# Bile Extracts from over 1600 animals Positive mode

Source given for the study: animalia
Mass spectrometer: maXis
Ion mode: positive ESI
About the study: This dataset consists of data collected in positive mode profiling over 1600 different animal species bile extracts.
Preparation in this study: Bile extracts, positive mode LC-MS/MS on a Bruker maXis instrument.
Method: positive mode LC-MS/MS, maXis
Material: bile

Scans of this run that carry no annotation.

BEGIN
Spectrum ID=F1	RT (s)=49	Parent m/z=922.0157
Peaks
922.0143 : 100
280.0890 : 4
424.1631 : 3
789.9983 : 3
298.1443 : 2
441.1538 : 2
466.1654 : 2
184.0810 : 2
110.0246 : 2
294.1200 : 2
167.9318 : 2
386.1411 : 2
653.0228 : 2
422.1223 : 2
END

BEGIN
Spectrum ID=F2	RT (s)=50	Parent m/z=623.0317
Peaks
540.0061 : 100
623.0327 : 83
477.9899 : 37
558.0167 : 34
393.9695 : 24
475.9946 : 22
455.9878 : 19
415.9734 : 16
413.9742 : 14
541.0134 : 12
331.9530 : 12
351.9614 : 10
289.9412 : 9
353.9521 : 7
END

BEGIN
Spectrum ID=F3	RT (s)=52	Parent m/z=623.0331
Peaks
540.0062 : 100
623.0302 : 88
477.9886 : 42
558.0174 : 35
393.9697 : 25
475.9915 : 23
455.9875 : 18
413.9771 : 17
415.9732 : 16
331.9533 : 13
541.0101 : 12
351.9599 : 11
289.9430 : 8
478.9853 : 6
END

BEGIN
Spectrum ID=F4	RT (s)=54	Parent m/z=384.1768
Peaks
184.0731 : 100
152.0716 : 27
198.0751 : 14
180.0629 : 9
104.1057 : 9
185.0772 : 8
125.0006 : 7
252.0731 : 5
138.0557 : 4
165.0570 : 4
181.0698 : 4
201.1063 : 3
192.0499 : 3
307.0495 : 3
END

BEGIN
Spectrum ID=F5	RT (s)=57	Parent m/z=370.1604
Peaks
184.0742 : 100
178.0711 : 11
125.0005 : 10
136.0789 : 7
235.0398 : 6
104.1028 : 6
165.0546 : 6
179.0743 : 5
185.0789 : 5
187.0963 : 5
238.0956 : 5
152.0735 : 4
101.0607 : 4
370.1648 : 4
END

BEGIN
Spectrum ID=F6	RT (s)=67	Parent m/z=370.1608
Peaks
184.0735 : 100
104.1079 : 18
125.0005 : 14
178.0730 : 12
187.0967 : 7
185.0756 : 6
338.1354 : 6
238.0940 : 6
235.0340 : 5
370.1629 : 4
184.0212 : 4
163.0163 : 3
181.0220 : 3
180.0634 : 3
END

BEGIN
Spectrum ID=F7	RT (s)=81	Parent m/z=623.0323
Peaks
540.0068 : 100
623.0330 : 90
477.9892 : 42
558.0167 : 32
393.9702 : 25
475.9948 : 24
455.9867 : 22
413.9756 : 18
415.9718 : 14
331.9524 : 13
541.0093 : 11
351.9556 : 10
289.9424 : 9
457.9848 : 8
END

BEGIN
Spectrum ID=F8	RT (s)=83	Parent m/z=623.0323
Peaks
540.0065 : 100
623.0319 : 96
477.9888 : 46
558.0154 : 33
475.9922 : 24
393.9684 : 21
455.9894 : 21
415.9710 : 16
331.9536 : 14
541.0073 : 13
413.9755 : 12
351.9578 : 9
289.9401 : 8
457.9825 : 6
END

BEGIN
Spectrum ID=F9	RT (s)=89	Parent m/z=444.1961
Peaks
184.0736 : 100
104.1054 : 20
142.1243 : 18
125.0017 : 10
229.1027 : 8
197.0789 : 7
184.0340 : 7
243.0616 : 6
165.0522 : 6
132.0995 : 6
164.0830 : 5
257.0943 : 5
200.0967 : 5
240.0912 : 5
END

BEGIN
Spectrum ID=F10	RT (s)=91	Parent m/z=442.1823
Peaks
184.0725 : 100
104.1112 : 22
142.1232 : 21
243.0812 : 16
125.0024 : 14
185.0771 : 11
240.0788 : 8
163.0158 : 7
227.0831 : 7
385.0540 : 7
222.0759 : 6
269.1791 : 6
184.0279 : 6
119.0520 : 6
END

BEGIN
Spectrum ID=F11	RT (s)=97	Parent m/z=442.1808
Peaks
184.0739 : 100
104.1101 : 19
243.0859 : 11
125.0007 : 10
185.0735 : 9
442.1786 : 6
167.0645 : 4
198.0841 : 4
153.0626 : 4
287.0669 : 4
129.0607 : 4
311.1304 : 4
162.0562 : 4
238.0957 : 4
END

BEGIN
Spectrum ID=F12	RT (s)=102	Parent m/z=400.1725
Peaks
184.0739 : 100
104.1067 : 22
266.0944 : 12
266.0717 : 11
125.0066 : 10
188.0546 : 9
185.0805 : 8
156.1377 : 7
208.0844 : 7
163.0773 : 7
125.0661 : 6
220.0962 : 6
103.0581 : 6
122.0712 : 6
END

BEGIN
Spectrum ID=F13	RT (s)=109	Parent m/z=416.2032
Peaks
184.0739 : 100
211.0985 : 15
104.1070 : 11
137.0621 : 8
124.9995 : 6
185.0804 : 5
147.0448 : 3
366.1624 : 3
140.0712 : 3
239.1196 : 3
127.0759 : 3
201.0862 : 3
97.0655 : 3
243.0595 : 3
END

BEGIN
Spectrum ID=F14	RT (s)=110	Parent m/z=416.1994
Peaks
184.0713 : 100
211.0985 : 18
137.0600 : 10
104.1066 : 10
185.0743 : 7
384.1657 : 6
169.0878 : 6
186.0732 : 6
125.0011 : 5
127.0775 : 5
185.0993 : 5
384.1327 : 4
129.0535 : 4
184.0213 : 4
END

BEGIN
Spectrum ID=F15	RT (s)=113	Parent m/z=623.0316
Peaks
540.0052 : 100
623.0323 : 94
477.9886 : 41
558.0167 : 34
393.9702 : 24
475.9955 : 22
413.9769 : 19
455.9870 : 19
415.9723 : 17
331.9517 : 15
541.0081 : 12
351.9588 : 11
457.9849 : 8
289.9425 : 7
END

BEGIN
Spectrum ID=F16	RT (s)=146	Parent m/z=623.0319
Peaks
540.0049 : 100
623.0309 : 89
477.9884 : 41
558.0172 : 33
393.9680 : 25
475.9940 : 23
455.9862 : 22
413.9734 : 15
415.9724 : 14
331.9521 : 11
541.0057 : 11
351.9580 : 8
289.9429 : 8
457.9787 : 7
END

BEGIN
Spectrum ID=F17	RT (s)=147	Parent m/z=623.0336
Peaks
540.0067 : 100
623.0323 : 96
477.9888 : 47
558.0170 : 37
393.9704 : 27
475.9916 : 26
455.9870 : 21
415.9730 : 18
413.9752 : 16
541.0089 : 14
331.9523 : 12
289.9433 : 10
351.9601 : 9
457.9832 : 7
END

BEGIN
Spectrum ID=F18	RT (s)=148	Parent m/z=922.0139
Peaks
922.0116 : 100
790.0030 : 6
104.1077 : 6
184.0759 : 3
329.1144 : 2
392.1168 : 1
426.2019 : 1
789.9301 : 1
436.1631 : 1
257.0421 : 1
564.1731 : 1
330.9520 : 1
807.9857 : 1
677.9269 : 1
END

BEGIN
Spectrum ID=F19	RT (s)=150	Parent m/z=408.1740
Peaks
184.0722 : 100
104.1064 : 30
184.0377 : 20
185.0788 : 12
152.0754 : 11
104.0853 : 10
347.0848 : 9
191.0438 : 7
287.1014 : 7
236.1387 : 7
294.0496 : 7
297.0719 : 7
196.1344 : 6
183.1025 : 6
END

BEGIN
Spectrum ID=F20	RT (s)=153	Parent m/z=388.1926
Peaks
388.1983 : 100
200.0914 : 59
312.1368 : 38
172.0623 : 33
194.0792 : 32
196.0960 : 28
130.0499 : 28
338.1554 : 24
137.0622 : 22
226.1052 : 18
101.0612 : 17
213.0820 : 16
177.0606 : 16
313.1475 : 16
END

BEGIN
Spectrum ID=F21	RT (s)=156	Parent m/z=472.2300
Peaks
184.0723 : 100
104.1066 : 24
185.0765 : 11
422.1874 : 5
124.9972 : 5
470.1818 : 4
470.2268 : 3
408.1452 : 3
205.0921 : 3
165.0944 : 2
104.0833 : 2
105.1124 : 2
239.1202 : 2
110.0720 : 2
END

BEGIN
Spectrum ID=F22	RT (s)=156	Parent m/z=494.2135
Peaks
184.0742 : 100
255.0658 : 19
104.1059 : 15
435.1300 : 9
335.0229 : 6
125.0042 : 6
185.0810 : 6
152.0725 : 6
494.2138 : 6
258.1033 : 5
185.0686 : 5
180.0674 : 4
192.0622 : 4
210.0629 : 4
END

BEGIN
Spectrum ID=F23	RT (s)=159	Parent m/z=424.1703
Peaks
184.0728 : 100
104.1048 : 17
185.0749 : 13
124.9999 : 11
136.0659 : 7
184.0315 : 6
137.0466 : 5
212.0855 : 5
105.0710 : 5
155.0091 : 5
223.0827 : 5
105.1113 : 5
133.0650 : 4
213.1124 : 4
END

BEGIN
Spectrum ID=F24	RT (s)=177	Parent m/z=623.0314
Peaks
540.0068 : 100
623.0300 : 97
477.9891 : 44
558.0175 : 33
475.9936 : 23
455.9876 : 21
393.9708 : 20
415.9707 : 13
413.9768 : 12
541.0086 : 12
331.9508 : 11
351.9623 : 9
289.9396 : 6
184.0720 : 6
END

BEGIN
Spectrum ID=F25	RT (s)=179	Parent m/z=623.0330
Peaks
540.0062 : 100
623.0317 : 90
477.9873 : 42
558.0184 : 34
475.9935 : 25
455.9876 : 21
393.9714 : 20
413.9755 : 15
331.9534 : 15
415.9692 : 12
541.0110 : 11
184.0730 : 8
351.9607 : 8
289.9415 : 8
END

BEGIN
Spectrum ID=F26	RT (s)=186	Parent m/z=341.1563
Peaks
341.1550 : 100
184.0746 : 16
184.0582 : 14
149.0655 : 12
161.1107 : 12
179.0882 : 11
223.0876 : 11
107.0890 : 11
182.0446 : 10
194.1109 : 10
164.0726 : 10
289.1494 : 9
124.0358 : 9
165.0664 : 9
END

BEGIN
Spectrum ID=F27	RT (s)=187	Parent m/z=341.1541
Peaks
341.1568 : 100
184.0719 : 12
191.0462 : 9
178.0844 : 8
311.1132 : 8
107.0465 : 8
105.0679 : 8
167.0893 : 8
133.0660 : 8
184.0515 : 7
173.1337 : 7
185.0757 : 7
202.1177 : 7
247.0821 : 7
END

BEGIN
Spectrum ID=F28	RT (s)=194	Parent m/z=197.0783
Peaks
135.0913 : 100
124.0752 : 24
138.0901 : 24
110.0610 : 22
136.0753 : 20
136.0952 : 16
96.0823 : 14
135.0678 : 13
108.0685 : 10
154.0460 : 9
121.0757 : 9
166.0497 : 7
105.0710 : 7
125.0685 : 7
END

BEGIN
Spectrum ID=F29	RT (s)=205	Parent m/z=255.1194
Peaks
255.1188 : 100
198.0218 : 25
184.0749 : 17
137.0240 : 8
135.0825 : 8
194.0785 : 8
198.1107 : 8
121.0676 : 8
224.1353 : 8
109.0676 : 7
199.0757 : 7
166.0508 : 7
197.9945 : 7
193.0902 : 7
END

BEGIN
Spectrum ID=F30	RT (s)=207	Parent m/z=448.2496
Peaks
271.0616 : 100
199.1460 : 57
184.0699 : 46
281.2228 : 25
173.1333 : 22
272.0648 : 19
200.1414 : 16
149.0973 : 15
185.0718 : 14
133.0970 : 13
185.1326 : 13
274.1004 : 13
107.0865 : 12
145.0996 : 12
END

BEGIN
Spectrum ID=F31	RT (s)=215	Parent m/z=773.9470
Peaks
480.2761 : 100
481.2794 : 30
498.2865 : 12
482.2775 : 9
462.2654 : 6
516.2970 : 6
499.2889 : 4
463.2693 : 2
483.2785 : 2
517.3014 : 2
337.2524 : 2
201.1628 : 1
500.2882 : 1
309.2572 : 1
END

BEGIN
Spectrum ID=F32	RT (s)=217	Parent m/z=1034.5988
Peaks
480.2759 : 100
481.2792 : 32
498.2859 : 14
482.2775 : 10
516.2963 : 7
462.2655 : 6
499.2893 : 4
517.2993 : 2
463.2704 : 2
483.2779 : 2
337.2506 : 2
500.2892 : 1
201.1632 : 1
END

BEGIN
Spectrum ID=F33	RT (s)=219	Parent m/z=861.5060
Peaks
175.1193 : 100
480.2782 : 58
481.2813 : 20
498.2816 : 10
176.1216 : 9
482.2739 : 6
516.3047 : 4
690.4263 : 4
462.2710 : 3
499.2853 : 3
691.4221 : 3
483.2736 : 3
130.0989 : 2
462.2354 : 2
END

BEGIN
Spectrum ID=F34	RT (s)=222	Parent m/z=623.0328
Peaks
623.0325 : 100
540.0056 : 94
477.9871 : 35
558.0178 : 32
475.9933 : 25
393.9691 : 20
455.9853 : 18
415.9682 : 13
413.9765 : 13
541.0061 : 11
331.9520 : 9
351.9611 : 8
457.9807 : 7
478.9832 : 6
END

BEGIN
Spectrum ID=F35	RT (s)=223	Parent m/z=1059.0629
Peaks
480.2791 : 100
481.2809 : 30
498.2896 : 26
516.2950 : 14
482.2815 : 9
462.2655 : 7
517.3008 : 6
499.2842 : 6
498.2214 : 6
1049.5001 : 4
500.2714 : 4
500.3004 : 4
518.3066 : 4
1015.4802 : 3
END

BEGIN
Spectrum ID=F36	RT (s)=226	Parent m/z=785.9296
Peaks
480.2773 : 100
538.2787 : 31
481.2784 : 31
520.2722 : 12
462.2665 : 12
498.2838 : 10
482.2818 : 10
539.2784 : 7
502.2573 : 4
337.2465 : 4
540.2766 : 4
516.3049 : 4
463.2726 : 3
201.1634 : 3
END

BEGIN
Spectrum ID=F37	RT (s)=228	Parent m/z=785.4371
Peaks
480.2764 : 100
481.2809 : 31
538.2823 : 15
462.2659 : 9
482.2793 : 9
498.2926 : 7
539.2834 : 5
520.2651 : 5
463.2710 : 3
201.1616 : 3
483.2845 : 3
502.2537 : 3
337.2515 : 3
255.2099 : 2
END

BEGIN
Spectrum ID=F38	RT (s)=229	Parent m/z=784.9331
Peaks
480.2752 : 100
481.2809 : 31
462.2667 : 10
482.2786 : 9
538.2772 : 9
498.2859 : 6
337.2515 : 4
463.2679 : 3
520.2665 : 3
502.2502 : 3
539.2789 : 2
201.1641 : 2
224.0573 : 2
499.2906 : 2
END

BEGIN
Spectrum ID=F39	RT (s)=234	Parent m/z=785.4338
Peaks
480.2765 : 100
481.2794 : 33
462.2660 : 11
482.2781 : 10
498.2870 : 7
538.2787 : 6
337.2506 : 4
463.2682 : 3
502.2533 : 3
201.1640 : 3
499.2912 : 2
483.2786 : 2
539.2762 : 2
520.2676 : 2
END

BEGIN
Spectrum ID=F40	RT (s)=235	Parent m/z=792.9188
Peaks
480.2754 : 100
481.2808 : 30
462.2658 : 10
482.2772 : 10
498.2896 : 7
518.2126 : 4
337.2533 : 4
201.1645 : 4
463.2690 : 4
480.1642 : 3
538.2744 : 3
309.2606 : 2
483.2789 : 2
175.1467 : 2
END

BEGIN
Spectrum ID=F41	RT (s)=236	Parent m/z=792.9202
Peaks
480.2760 : 100
481.2788 : 28
462.2653 : 10
482.2778 : 8
518.2226 : 5
498.2852 : 5
337.2487 : 4
201.1628 : 3
463.2747 : 3
255.2114 : 3
224.0614 : 2
538.2866 : 2
741.8898 : 2
309.2590 : 2
END

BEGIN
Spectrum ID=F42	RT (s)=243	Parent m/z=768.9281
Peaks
464.2802 : 100
465.2807 : 30
480.2783 : 8
482.2964 : 8
466.2809 : 8
502.2254 : 6
339.2637 : 6
201.1638 : 4
208.0650 : 4
126.0219 : 4
522.2845 : 3
481.2750 : 3
215.1760 : 2
462.2704 : 2
END

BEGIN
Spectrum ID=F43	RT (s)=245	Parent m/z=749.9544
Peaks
464.2808 : 100
465.2840 : 29
482.2907 : 13
466.2817 : 9
483.2955 : 4
339.2666 : 3
500.3023 : 2
467.2833 : 2
208.0640 : 2
201.1632 : 2
484.2918 : 1
126.0219 : 1
215.1783 : 1
END

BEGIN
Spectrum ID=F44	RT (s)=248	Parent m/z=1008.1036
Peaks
464.2811 : 100
482.2912 : 46
465.2840 : 32
480.2747 : 17
500.3015 : 16
483.2957 : 14
466.2796 : 12
522.2844 : 10
999.6039 : 8
498.2858 : 7
501.3048 : 5
481.2804 : 5
516.2972 : 5
1000.6110 : 5
END

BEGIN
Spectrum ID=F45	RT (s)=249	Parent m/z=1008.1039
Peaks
464.2809 : 100
482.2908 : 45
465.2842 : 29
480.2759 : 18
500.3017 : 15
483.2954 : 15
522.2864 : 13
466.2823 : 12
999.6063 : 8
498.2868 : 6
481.2809 : 6
516.2996 : 5
467.2829 : 5
501.3048 : 5
END

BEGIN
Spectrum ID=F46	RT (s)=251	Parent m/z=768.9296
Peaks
464.2815 : 100
465.2828 : 31
482.2915 : 9
466.2826 : 9
502.2274 : 8
522.2894 : 5
480.2679 : 5
271.0590 : 4
339.2722 : 4
208.0630 : 3
483.2849 : 3
126.0238 : 2
288.1291 : 2
467.2844 : 2
END

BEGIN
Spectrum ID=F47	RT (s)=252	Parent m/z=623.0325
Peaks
540.0065 : 100
623.0312 : 94
477.9890 : 41
558.0181 : 34
184.0725 : 26
393.9704 : 25
475.9922 : 23
455.9856 : 21
415.9713 : 14
413.9751 : 14
541.0067 : 13
331.9539 : 12
289.9446 : 8
351.9596 : 8
END

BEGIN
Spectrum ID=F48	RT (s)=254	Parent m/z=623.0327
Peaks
540.0055 : 100
623.0324 : 98
477.9878 : 37
184.0728 : 34
558.0160 : 34
393.9699 : 23
475.9930 : 22
455.9874 : 20
413.9763 : 15
415.9730 : 14
541.0081 : 13
331.9532 : 13
104.1078 : 8
351.9590 : 8
END

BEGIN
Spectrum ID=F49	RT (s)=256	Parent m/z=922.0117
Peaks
922.0129 : 100
464.2815 : 16
465.2875 : 6
391.1829 : 6
790.0068 : 4
482.2869 : 4
201.1524 : 2
677.9806 : 2
466.2719 : 2
789.9313 : 2
213.1189 : 2
184.0739 : 2
420.1769 : 2
339.2721 : 1
END

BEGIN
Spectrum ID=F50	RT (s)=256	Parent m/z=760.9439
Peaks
464.2805 : 100
465.2853 : 30
522.2845 : 27
480.2766 : 23
504.2741 : 14
482.2871 : 14
486.2658 : 11
466.2797 : 10
523.2881 : 8
481.2841 : 8
505.2799 : 5
483.2892 : 5
339.2684 : 4
201.1649 : 4
END

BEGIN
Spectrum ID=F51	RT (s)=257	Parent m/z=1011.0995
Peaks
464.2804 : 100
482.2917 : 44
465.2845 : 29
480.2765 : 28
522.2835 : 25
500.3020 : 15
483.2950 : 13
466.2834 : 10
498.2860 : 9
523.2883 : 8
481.2811 : 8
999.6102 : 6
516.2990 : 6
1000.6063 : 5
END

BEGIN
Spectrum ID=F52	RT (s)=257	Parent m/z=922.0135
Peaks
922.0129 : 100
464.2837 : 18
465.2883 : 9
184.0715 : 2
789.9931 : 2
393.2032 : 2
466.2892 : 2
482.2950 : 1
677.9831 : 1
391.1965 : 1
203.1841 : 1
423.2174 : 1
368.2577 : 1
201.1641 : 1
END

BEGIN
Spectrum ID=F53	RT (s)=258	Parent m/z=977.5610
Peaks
478.2610 : 100
464.2803 : 74
479.2651 : 26
465.2853 : 21
353.2472 : 13
480.2635 : 11
460.2513 : 9
482.2803 : 8
466.2871 : 7
335.2384 : 5
339.2666 : 5
354.2448 : 3
126.0242 : 3
201.1678 : 3
END

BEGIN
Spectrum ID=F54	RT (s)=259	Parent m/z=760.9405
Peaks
464.2809 : 100
465.2849 : 32
522.2851 : 30
480.2772 : 27
482.2895 : 17
504.2754 : 15
486.2635 : 12
466.2796 : 10
523.2903 : 10
481.2819 : 9
483.2890 : 5
505.2756 : 4
339.2668 : 4
487.2703 : 3
END

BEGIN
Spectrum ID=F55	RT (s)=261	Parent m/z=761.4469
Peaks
464.2803 : 100
465.2828 : 37
522.2839 : 32
480.2786 : 22
504.2755 : 17
482.2904 : 16
466.2821 : 13
486.2620 : 13
481.2754 : 10
523.2852 : 9
505.2766 : 5
483.2952 : 5
201.1637 : 5
487.2635 : 4
END

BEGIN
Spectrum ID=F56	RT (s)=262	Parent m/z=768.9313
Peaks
464.2813 : 100
465.2843 : 32
466.2841 : 10
502.2285 : 8
522.2864 : 8
482.2893 : 8
480.2830 : 7
339.2625 : 5
504.2686 : 5
201.1641 : 5
483.2836 : 4
523.2855 : 3
538.2687 : 3
126.0197 : 3
END

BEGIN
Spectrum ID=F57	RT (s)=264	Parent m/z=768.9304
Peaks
464.2810 : 100
465.2850 : 29
482.2906 : 10
522.2831 : 9
466.2824 : 8
480.2780 : 8
504.2745 : 5
538.2806 : 5
339.2652 : 5
483.2938 : 4
502.2291 : 4
208.0640 : 4
481.2833 : 3
184.0697 : 3
END

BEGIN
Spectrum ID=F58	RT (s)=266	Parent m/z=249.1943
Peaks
249.1947 : 100
192.1267 : 69
191.1157 : 67
177.1025 : 39
178.1100 : 25
117.0717 : 14
131.0816 : 12
119.0783 : 11
186.0514 : 11
163.0721 : 10
163.1246 : 10
145.0266 : 10
178.0532 : 10
191.0774 : 9
END

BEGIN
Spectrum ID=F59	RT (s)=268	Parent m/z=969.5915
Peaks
464.2821 : 100
465.2856 : 28
452.2791 : 12
482.2884 : 10
466.2808 : 8
339.2610 : 5
453.2868 : 3
483.2996 : 3
184.0728 : 2
208.0665 : 2
201.1689 : 2
126.0217 : 2
468.2760 : 2
467.2826 : 2
END

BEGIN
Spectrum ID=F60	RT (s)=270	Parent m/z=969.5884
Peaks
464.2814 : 100
465.2822 : 33
452.2809 : 13
482.2919 : 10
466.2851 : 8
339.2683 : 6
453.2776 : 3
483.2974 : 3
126.0237 : 3
201.1643 : 2
184.0755 : 2
552.3333 : 2
161.1316 : 2
208.0666 : 2
END
